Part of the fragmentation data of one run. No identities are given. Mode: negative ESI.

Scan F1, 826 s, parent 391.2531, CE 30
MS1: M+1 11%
1) 84.0753 47
2) 94.9786 55
3) 146.8642 50
4) 227.1458 61
5) 255.2334 100
6) 270.9048 55

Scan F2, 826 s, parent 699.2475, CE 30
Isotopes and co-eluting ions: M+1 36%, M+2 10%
1) 78.9575 74
2) 116.9271 51
3) 152.9947 72
4) 179.8914 45
5) 180.8997 61
6) 196.8944 78
7) 236.9261 41
8) 283.2650 100
9) 503.1873 66
10) 520.1900 47

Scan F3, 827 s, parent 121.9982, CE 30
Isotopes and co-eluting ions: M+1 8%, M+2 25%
1) 61.9865 3
2) 65.9970 50
3) 66.0334 4
4) 68.0125 3
5) 93.0329 4
6) 94.0283 100
7) 94.9791 10
8) 95.0124 29
9) 95.0235 4
10) 121.9988 41

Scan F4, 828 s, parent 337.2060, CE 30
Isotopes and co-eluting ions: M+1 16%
1) 96.9586 8
2) 337.2061 100

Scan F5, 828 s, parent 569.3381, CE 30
1) 224.0690 13
2) 242.0799 3
3) 283.2648 100
4) 284.2682 38
5) 391.2350 16
6) 392.2371 2
7) 508.3420 9
8) 509.3449 6

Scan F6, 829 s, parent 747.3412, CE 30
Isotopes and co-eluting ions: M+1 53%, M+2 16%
1) 59.0123 31
2) 78.9575 31
3) 152.9944 13
4) 168.0421 71
5) 255.2332 49
6) 279.2330 23
7) 280.2362 19
8) 281.2492 100
9) 282.2521 10
10) 687.5461 88

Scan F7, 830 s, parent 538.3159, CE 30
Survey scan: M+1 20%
1) 96.9584 6
2) 253.2175 100
3) 254.2204 11
4) 274.8816 88
5) 388.9682 44
6) 433.2625 11
7) 434.2675 9
8) 478.2935 2

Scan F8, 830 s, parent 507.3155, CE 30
1) 96.9586 9
2) 224.0697 4
3) 281.2499 3
4) 283.2649 33
5) 329.0009 10
6) 347.0120 9
7) 461.0989 100
8) 462.1000 38
9) 479.1080 6
10) 507.3180 27

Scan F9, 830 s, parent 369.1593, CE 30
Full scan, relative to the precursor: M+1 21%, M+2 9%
1) 52.0094 9
2) 58.0504 8
3) 122.8749 10
4) 145.9442 10
5) 209.0672 47
6) 239.1369 11
7) 265.7325 11
8) 272.3012 12
9) 323.1540 100
10) 324.1542 14

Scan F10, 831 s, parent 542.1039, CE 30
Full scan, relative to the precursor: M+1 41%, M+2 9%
1) 61.9869 100
2) 224.0690 2
3) 255.2331 25
4) 256.2361 36
5) 257.2404 2
6) 274.8822 5
7) 276.8784 10
8) 390.9698 6
9) 391.9675 2
10) 481.3137 2

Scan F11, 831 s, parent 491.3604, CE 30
1) 433.2639 100
2) 434.2656 19

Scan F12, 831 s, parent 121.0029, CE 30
1) 61.9867 5
2) 65.9969 100
3) 66.0331 4
4) 80.0240 2
5) 93.0329 9
6) 94.0283 47
7) 95.0231 2
8) 121.0032 37

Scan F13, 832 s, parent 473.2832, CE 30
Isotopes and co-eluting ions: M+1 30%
1) 52.5883 5
2) 61.9868 1
3) 473.2835 100

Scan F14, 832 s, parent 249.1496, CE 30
1) 73.0275 3
2) 140.9694 3
3) 205.1597 3
4) 249.1496 100

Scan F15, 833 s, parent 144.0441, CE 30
1) 74.0232 3
2) 83.0486 3
3) 99.9243 6
4) 100.0753 3
5) 100.9244 10
6) 100.9321 4
7) 101.9227 26
8) 115.9193 100
9) 116.9277 4
10) 144.0443 44

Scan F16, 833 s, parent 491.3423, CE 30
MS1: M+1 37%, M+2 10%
1) 433.2639 100
2) 434.2658 19

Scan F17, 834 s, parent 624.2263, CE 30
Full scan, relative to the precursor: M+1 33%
1) 78.9575 50
2) 116.9271 11
3) 141.9587 27
4) 152.9947 100
5) 179.8910 28
6) 180.8993 13
7) 196.8943 94
8) 235.9181 22
9) 283.2648 12
10) 339.3274 14

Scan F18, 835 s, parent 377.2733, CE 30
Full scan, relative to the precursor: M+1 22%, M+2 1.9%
1) 52.6466 11
2) 54.5809 12
3) 58.7368 10
4) 61.8356 10
5) 63.0973 10
6) 92.6737 100
7) 138.3855 14
8) 226.6412 14

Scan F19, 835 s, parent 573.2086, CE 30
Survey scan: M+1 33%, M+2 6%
1) 61.9866 4
2) 157.0863 1
3) 305.0877 6
4) 368.0486 10
5) 369.0527 2
6) 392.2409 2
7) 393.2345 5
8) 394.2395 5
9) 471.2675 1
10) 573.2092 100

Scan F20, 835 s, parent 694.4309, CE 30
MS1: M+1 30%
1) 78.9575 14
2) 143.0701 100
3) 152.9944 26
4) 168.0424 7
5) 171.1016 67
6) 255.2330 40
7) 277.2187 14
8) 279.2337 35
9) 280.2385 4
10) 283.2647 46

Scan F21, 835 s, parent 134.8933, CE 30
1) 90.0084 1
2) 92.0238 5
3) 99.9243 2
4) 107.0347 1
5) 134.8934 100

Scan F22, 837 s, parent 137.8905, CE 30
1) 65.9969 16
2) 92.0123 5
3) 93.0331 48
4) 94.0280 13
5) 95.0232 6
6) 99.9243 19
7) 109.0029 88
8) 110.0063 7
9) 123.0307 6
10) 137.8904 100

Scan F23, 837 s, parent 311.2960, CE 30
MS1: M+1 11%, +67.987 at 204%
1) 54.9971 1
2) 74.0232 16
3) 134.0461 12
4) 179.0195 3
5) 237.9908 3
6) 249.2231 2
7) 293.2127 2
8) 311.2960 100

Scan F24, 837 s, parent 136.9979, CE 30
1) 65.9969 12
2) 80.9634 4
3) 93.0331 68
4) 93.0442 10
5) 94.0280 5
6) 99.9244 10
7) 109.0029 100
8) 136.9974 4

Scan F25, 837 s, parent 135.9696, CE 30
1) 65.9969 9
2) 80.9634 8
3) 92.0239 36
4) 92.0491 4
5) 93.0331 46
6) 99.9242 14
7) 108.0441 4
8) 109.0029 80
9) 109.9405 11
10) 135.9698 100

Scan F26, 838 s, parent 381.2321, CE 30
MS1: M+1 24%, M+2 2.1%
1) 96.9586 7
2) 381.2323 100

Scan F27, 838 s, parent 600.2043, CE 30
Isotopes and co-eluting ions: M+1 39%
1) 78.9575 25
2) 116.9270 12
3) 141.9591 27
4) 152.9947 100
5) 179.8910 21
6) 196.8940 32
7) 235.9166 15
8) 279.9678 11
9) 283.2650 11
10) 303.2332 21

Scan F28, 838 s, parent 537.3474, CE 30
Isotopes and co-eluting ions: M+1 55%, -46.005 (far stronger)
1) 61.9866 6
2) 67.0548 3
3) 78.9574 5
4) 96.9584 7
5) 152.9949 40
6) 253.2178 57
7) 346.1759 4
8) 366.3346 4
9) 433.2638 100
10) 434.2664 20

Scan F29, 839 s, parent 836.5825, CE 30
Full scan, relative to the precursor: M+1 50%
1) 78.9575 11
2) 152.9947 16
3) 229.1960 14
4) 283.2433 59
5) 283.2662 19
6) 327.2334 100
7) 328.2370 10
8) 329.2486 6
9) 448.3204 17
10) 466.3308 46

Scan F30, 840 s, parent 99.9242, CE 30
1) 57.0330 4
2) 59.0123 2
3) 71.0122 2
4) 73.0279 3
5) 99.9243 100

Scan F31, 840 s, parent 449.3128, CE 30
1) 196.0376 3
2) 253.0210 3
3) 269.0343 44
4) 270.0350 41
5) 271.0320 100
6) 272.0329 12
7) 287.0453 2
8) 289.0422 6
9) 403.1294 4

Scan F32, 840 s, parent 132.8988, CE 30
1) 90.0082 13
2) 99.9243 2
3) 107.0348 9
4) 115.9193 100
5) 116.9195 7
6) 132.8989 78

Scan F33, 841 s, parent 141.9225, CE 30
1) 98.0231 3
2) 99.9243 100
3) 100.0387 3
4) 100.9244 8
5) 109.9325 13
6) 141.9225 15

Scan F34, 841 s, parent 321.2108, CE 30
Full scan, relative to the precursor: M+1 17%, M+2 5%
1) 96.9583 10
2) 177.8393 5
3) 255.7663 5
4) 321.2114 100

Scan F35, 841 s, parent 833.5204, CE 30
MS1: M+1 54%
1) 111.9225 82
2) 129.8636 91
3) 157.0726 85
4) 196.8899 81
5) 229.8385 100
6) 328.7896 89
7) 392.7079 95
8) 572.8829 94

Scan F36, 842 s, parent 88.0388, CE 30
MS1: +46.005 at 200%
1) 51.4532 88
2) 56.6610 81
3) 76.3201 98
4) 79.4281 100

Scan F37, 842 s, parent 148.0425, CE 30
1) 50.6380 74
2) 51.0524 74
3) 90.3655 89
4) 108.3342 100

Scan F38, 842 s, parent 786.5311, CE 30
1) 105.0264 68
2) 214.1387 80
3) 279.0869 72
4) 315.1171 85
5) 338.8714 85
6) 540.0488 91
7) 747.4136 100

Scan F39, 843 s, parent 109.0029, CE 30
1) 57.3268 86
2) 59.1863 82
3) 63.2038 85
4) 64.8658 86
5) 75.4360 100

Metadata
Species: Mus musculus
MS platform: Thermo Q Exactive Orbitrap
Sample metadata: time: day 21 after surgery; strain: C57BL/6; treatment: unilateral ischemia-reperfusion (UIR); material: kidney; method: negative mode; chromatography: Reversed phase; ACQUITY UPLC® HSS T3 column
Dataset: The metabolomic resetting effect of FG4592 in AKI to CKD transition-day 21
